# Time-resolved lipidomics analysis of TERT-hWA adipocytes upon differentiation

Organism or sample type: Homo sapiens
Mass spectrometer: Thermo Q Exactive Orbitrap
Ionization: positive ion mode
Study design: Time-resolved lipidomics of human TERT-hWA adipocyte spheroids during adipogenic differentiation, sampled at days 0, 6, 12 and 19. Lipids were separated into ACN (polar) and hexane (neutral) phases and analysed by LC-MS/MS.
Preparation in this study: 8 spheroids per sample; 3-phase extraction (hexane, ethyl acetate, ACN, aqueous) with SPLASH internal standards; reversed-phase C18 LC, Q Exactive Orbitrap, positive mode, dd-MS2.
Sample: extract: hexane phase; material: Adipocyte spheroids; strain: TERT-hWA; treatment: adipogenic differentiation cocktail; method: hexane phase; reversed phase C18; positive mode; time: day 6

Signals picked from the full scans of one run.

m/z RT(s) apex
708.615 888 1.6e5
713.570 888 1.5e5
834.720 888 1.0e5
800.306 888 9.4e4
729.544 888 4.8e4
699.796 888 3.8e4
541.451 888 3.7e4
603.523 888 3.3e4
645.544 891 1.8e5
640.589 891 1.2e5
839.675 891 1.1e5
631.555 891 6.5e4
865.690 894 8.2e4
694.720 894 8.1e4
717.453 894 6.7e4
277.216 894 3.9e4
557.447 894 3.7e4
861.739 894 3.7e4
352.103 896 4.4e4
316.212 896 4.1e4
368.265 896 3.5e4
267.121 899 4.7e4
513.372 899 4.0e4
263.082 899 3.7e4
253.142 899 3.5e4
740.766 899 3.4e4
619.528 902 1.8e5
755.561 902 8.9e4
614.573 902 7.2e4
635.503 902 4.8e4
385.154 902 4.3e4
269.075 902 4.1e4
375.215 902 3.9e4
687.555 904 2.6e5
670.612 904 2.4e5
849.547 904 1.5e5
367.227 904 1.4e5
703.528 904 8.2e4
950.667 904 7.9e4
710.630 904 7.1e4
863.754 904 5.6e4
648.630 907 1.8e5
562.521 907 1.2e5
772.646 907 1.0e5
820.779 907 4.2e4
572.505 912 2.2e5
593.434 912 1.4e5
600.537 912 1.0e5
529.463 912 7.1e4
378.358 912 3.9e4
278.269 912 3.4e4
760.646 915 4.9e4
400.903 915 4.0e4
429.844 915 3.7e4
280.212 915 3.4e4
277.217 918 1.2e5
308.207 918 4.1e4
783.534 921 1.8e5
799.508 921 1.3e5
722.631 921 1.1e5
727.586 921 1.0e5
799.643 921 6.0e4
794.688 921 5.6e4
283.152 921 4.3e4
258.170 921 3.6e4
434.781 923 4.2e4
256.080 926 3.4e4
656.584 929 8.8e4
661.540 929 6.9e4
335.175 929 5.5e4
671.616 929 5.0e4
863.754 931 7.9e4
644.596 934 2.2e5
622.615 934 1.8e5
696.615 934 7.2e4
701.571 934 5.9e4
489.395 937 1.3e5
490.401 937 9.1e4
506.421 937 5.3e4
257.100 937 3.8e4
352.983 940 4.1e4
420.969 940 3.4e4
826.657 942 2.0e5
819.555 942 1.4e5
921.604 942 6.7e4
781.600 942 6.2e4
860.735 942 3.8e4
274.165 942 3.6e4
699.797 942 3.1e4
481.332 945 1.6e5
789.580 945 1.3e5
768.651 945 9.5e4
852.744 945 8.2e4
886.771 945 4.1e4
885.695 948 8.2e4
334.837 948 4.2e4
806.610 950 1.2e5
761.607 950 6.1e4
384.347 950 3.8e4
288.225 950 3.2e4
